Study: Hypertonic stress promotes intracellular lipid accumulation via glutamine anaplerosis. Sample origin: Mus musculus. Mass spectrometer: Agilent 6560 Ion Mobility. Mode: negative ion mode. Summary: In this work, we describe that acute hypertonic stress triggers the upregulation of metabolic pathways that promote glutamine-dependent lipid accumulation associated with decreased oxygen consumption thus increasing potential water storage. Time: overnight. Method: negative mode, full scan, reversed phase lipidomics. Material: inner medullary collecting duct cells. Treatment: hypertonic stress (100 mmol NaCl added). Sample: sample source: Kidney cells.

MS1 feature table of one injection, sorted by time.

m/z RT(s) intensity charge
1300.075 784 9.8e3 1
144.992 784 7.8e3 -
1454.110 785 2.2e4 1
808.514 785 1.1e4 -
1456.087 785 1.1e4 -
1681.157 786 2.3e4 1
1655.135 786 2.3e4 1
1416.078 786 1.8e4 1
850.594 786 1.5e4 1
1458.089 786 1.5e4 1
1390.062 786 1.3e4 1
883.596 786 1.2e4 -
1603.114 787 1.9e4 1
1642.166 787 1.1e4 -
1562.086 787 1.0e4 1
619.029 787 7.7e3 -
1697.155 788 1.8e4 1
1587.093 788 1.4e4 1
1649.089 788 9.0e3 1
1675.116 788 8.4e3 1
1634.147 788 7.7e3 -
1659.143 788 7.7e3 -
711.036 789 7.9e3 -
1637.100 790 2.0e4 1
663.620 790 9.7e3 -
561.026 790 7.8e3 -
832.573 791 2.3e4 1
679.622 791 1.8e4 1
914.644 791 1.8e4 1
693.638 791 1.4e4 -
859.581 791 1.0e4 -
777.689 791 8.4e3 -
431.011 791 7.9e3 -
641.034 791 7.7e3 -
605.587 792 1.7e4 1
649.612 792 1.3e4 -
858.591 793 1.7e4 -
593.409 793 1.3e4 -
755.544 793 1.2e4 -
1517.092 793 9.6e3 -
